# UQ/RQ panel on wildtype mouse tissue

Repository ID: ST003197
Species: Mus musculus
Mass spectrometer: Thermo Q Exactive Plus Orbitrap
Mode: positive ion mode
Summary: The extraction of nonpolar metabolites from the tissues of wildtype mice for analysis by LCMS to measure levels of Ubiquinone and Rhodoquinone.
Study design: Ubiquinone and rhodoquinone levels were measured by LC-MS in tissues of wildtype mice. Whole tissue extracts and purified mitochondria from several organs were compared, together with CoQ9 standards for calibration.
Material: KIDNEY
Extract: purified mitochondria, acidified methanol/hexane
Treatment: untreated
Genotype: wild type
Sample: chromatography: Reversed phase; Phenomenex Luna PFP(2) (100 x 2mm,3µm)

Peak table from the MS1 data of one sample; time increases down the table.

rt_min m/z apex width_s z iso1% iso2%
0.70 908.600 3.9e4 2 - - -
0.70 834.240 3.9e4 5 - - -
0.71 839.525 6.6e4 2 - - -
0.71 862.625 5.9e4 1 - - -
0.71 886.730 4.4e4 4 - - -
0.71 789.665 6.3e4 7 - - -
0.71 855.565 6.2e4 19 - - -
0.71 931.597 5.5e4 2 - - -
0.71 860.507 5.0e4 1 - - -
0.71 935.544 3.6e4 3 - - -
0.71 610.250 4.4e4 1 - - -
0.71 646.239 4.1e4 2 - - -
0.71 722.593 3.9e4 7 - - -
0.71 732.550 1.1e5 8 - - -
0.71 874.728 9.3e4 41 1 51 -
0.71 927.755 8.6e4 6 1 34 -
0.72 805.557 1.1e5 43 - - -
0.72 748.604 9.3e4 64 - - -
0.72 924.735 6.8e4 50 - - -
0.72 903.584 5.6e4 4 - - -
0.72 858.730 3.8e4 8 1 65 -
0.72 822.624 1.4e5 47 - - -
0.72 854.575 1.2e5 35 - - -
0.72 704.583 8.0e4 20 - - -
0.72 848.632 5.7e4 1 - - -
0.72 926.753 1.4e5 7 - - -
0.72 886.546 6.5e4 3 - - -
0.72 654.553 6.5e4 137 - - -
0.72 908.623 5.9e4 1 - - -
0.72 878.548 5.0e4 1 - - -
0.72 802.701 7.7e4 28 - - -
0.72 931.607 6.3e4 1 - - -
0.72 878.573 5.1e4 3 1 40 -
0.72 958.515 4.8e4 8 - - -
0.72 833.715 4.1e4 7 - - -
0.72 861.541 4.0e4 2 - - -
0.73 833.581 1.1e5 38 - - -
0.73 775.538 7.4e4 9 - - -
0.73 876.553 1.2e5 49 - - -
0.73 902.564 1.2e5 79 - - -
0.73 765.615 1.0e5 1 - - -
0.73 957.523 8.5e4 6 1 50 -
0.73 610.173 6.8e4 2 - - -
0.73 602.273 4.9e4 4 - - -
0.73 824.462 3.7e4 2 - - -
0.73 863.575 1.0e5 6 - - -
0.73 839.527 6.8e4 1 - - -
0.73 850.501 4.5e4 4 - - -
0.73 927.531 4.6e4 3 - - -
0.73 803.553 3.8e4 8 - - -
0.74 848.598 4.4e4 2 - - -
0.74 875.725 4.4e4 32 - - -
0.74 914.571 4.2e4 4 - - -
0.74 891.584 4.0e4 3 - - -
0.74 877.560 6.7e4 4 - - -
0.74 925.506 1.1e5 9 - - -
0.74 926.521 7.4e4 6 - - -
0.74 768.926 7.0e4 36 - - -
0.74 931.577 6.1e4 2 - - -
0.74 886.538 7.4e4 92 - - -
0.74 949.500 4.1e4 1 - - -
0.75 769.673 1.3e5 35 - - -
0.75 859.534 8.6e4 5 - - -
0.75 792.890 5.8e4 38 - - -
0.75 908.595 4.9e4 2 - - -
0.75 824.583 4.8e4 1 - - -
0.75 800.537 4.8e4 4 - - -
0.75 823.620 4.4e4 18 - - -
0.75 861.528 4.0e4 1 - - -
0.75 965.482 3.6e4 5 - - -
0.75 737.586 8.4e4 27 - - -
0.75 600.504 5.2e4 26 - - -
0.75 927.519 5.0e4 3 - - -
0.75 749.530 4.0e4 11 - - -
0.75 769.008 3.7e4 2 - - -
0.75 922.715 3.6e4 4 - - -
0.75 768.258 1.0e5 2 - - -
0.75 934.531 8.3e4 19 - - -
0.75 877.551 5.7e4 2 - - -
0.75 733.565 4.5e4 12 - - -
0.75 845.539 3.8e4 3 - - -
0.75 765.637 1.1e5 1 - - -
0.75 635.540 8.3e4 56 - - -
0.75 741.526 7.9e4 64 - - -
0.75 716.530 5.7e4 37 - - -
0.75 848.587 5.0e4 1 - - -
0.75 705.583 3.8e4 9 - - -
0.75 742.546 1.2e5 71 - - -
0.75 769.845 8.8e4 37 - - -
0.76 866.448 4.2e4 1 - - -
0.76 914.563 3.9e4 4 - - -
0.76 826.556 3.6e4 2 1 49 -
0.76 799.539 1.3e5 59 - - -
0.76 862.625 5.2e4 1 - - -
0.76 886.725 4.2e4 8 - - -
0.76 739.542 3.7e4 16 - - -
0.76 829.552 6.9e4 29 - - -
0.76 878.549 5.4e4 9 - - -
0.76 841.577 5.2e4 7 - - -
0.76 722.608 4.6e4 1 - - -
0.76 882.494 3.9e4 5 - - -
0.77 931.578 4.9e4 2 - - -
0.77 852.520 1.4e5 6 - - -
0.77 732.550 8.7e4 2 - - -
0.77 853.535 7.1e4 2 - - -
0.78 823.465 4.8e4 1 - - -
0.78 832.235 5.0e4 6 - - -
0.78 925.737 4.1e4 11 - - -
0.78 874.495 3.6e4 3 1 80 -
0.79 769.008 4.5e4 3 - - -
0.79 824.466 5.3e4 2 - - -
0.80 935.519 3.9e4 2 - - -
0.80 825.468 5.1e4 7 - - -
0.80 765.639 9.5e4 1 - - -
0.81 702.543 4.9e4 12 - - -
0.81 943.478 4.5e4 7 - - -
0.81 853.525 7.8e4 9 - - -
0.81 893.510 3.7e4 7 1 67 -
0.81 732.559 7.6e4 1 - - -
0.81 931.578 4.7e4 6 - - -
0.81 824.457 5.8e4 9 - - -
0.81 862.619 4.9e4 1 - - -
0.81 848.603 4.6e4 7 1 63 -
0.81 957.524 6.3e4 12 - - -
0.81 877.552 5.7e4 3 - - -
0.81 803.550 3.6e4 3 - - -
0.82 789.665 4.8e4 2 - - -
0.83 800.542 4.0e4 1 - - -
0.83 857.532 9.2e4 33 - - -
0.83 883.529 6.1e4 4 - - -
0.83 862.604 4.9e4 2 - - -
0.83 749.518 4.2e4 2 - - -
0.84 765.615 9.1e4 31 - - -
0.84 859.521 7.8e4 1 - - -
0.84 833.236 4.5e4 36 - - -
0.84 832.250 5.2e4 2 - - -
0.84 823.473 6.0e4 19 - - -
0.84 903.562 4.1e4 6 - - -
0.84 892.504 6.4e4 12 - - -
0.84 883.523 5.8e4 8 - - -
0.84 908.597 4.7e4 5 - - -
0.85 748.519 7.1e4 33 - - -
0.85 878.572 4.7e4 1 - - -
0.85 866.447 5.2e4 9 - - -
0.85 850.495 4.9e4 5 - - -
0.85 877.540 4.5e4 2 - - -
0.85 935.534 3.7e4 4 - - -
0.85 944.485 3.6e4 10 - - -
0.85 885.542 1.1e5 78 - - -
0.85 832.238 4.2e4 3 - - -
0.86 859.520 8.6e4 1 - - -
0.86 769.259 5.8e4 3 - - -
0.86 842.604 5.1e4 5 - - -
0.86 882.498 3.6e4 2 - - -
0.87 822.470 1.3e5 11 - - -
0.87 841.571 7.8e4 6 - - -
0.87 942.478 5.9e4 48 - - -
0.87 850.478 4.6e4 2 - - -
0.87 800.540 4.0e4 1 - - -
0.87 874.496 4.1e4 6 - - -
0.88 692.524 6.8e4 14 - - -
0.88 853.532 6.6e4 1 - - -
0.88 601.338 5.1e4 9 - - -
0.88 858.512 1.1e5 28 - - -
0.88 867.468 4.0e4 18 - - -
0.89 754.545 8.6e4 17 - - -
0.89 859.536 7.9e4 2 - - -
0.89 797.569 1.2e5 1 - - -
0.89 877.555 4.5e4 1 - - -
0.89 935.528 3.7e4 6 - - -
0.89 773.481 1.1e5 1 - - -
0.90 893.514 3.7e4 2 - - -
0.90 882.479 4.5e4 3 - - -
0.90 768.259 1.1e5 18 - - -
0.91 832.248 5.2e4 3 - - -
0.91 800.542 4.0e4 2 - - -
0.91 878.549 4.7e4 4 - - -
0.91 931.579 4.2e4 4 - - -
0.92 789.665 4.4e4 3 - - -
0.92 850.491 4.3e4 7 - - -
0.92 839.526 6.2e4 1 - - -
0.93 882.472 4.6e4 1 - - -
0.93 881.602 7.8e4 57 - - -
0.93 859.520 7.8e4 2 - - -
0.93 861.528 4.6e4 8 - - -
0.94 863.579 7.5e4 39 - - -
0.94 797.594 7.6e4 41 - - -
0.94 859.536 6.9e4 1 - - -
0.94 855.576 5.2e4 1 - - -
0.94 800.529 4.0e4 3 - - -
0.95 903.585 5.5e4 6 - - -
0.95 704.580 6.8e4 4 - - -
0.95 927.518 4.0e4 10 - - -
0.95 841.577 4.8e4 1 - - -
0.95 853.527 8.1e4 6 - - -
0.95 824.460 4.8e4 1 - - -
0.96 870.478 3.9e4 1 - - -
0.96 727.543 5.1e4 22 - - -
0.97 893.513 3.8e4 7 - - -
0.97 789.661 4.3e4 5 - - -
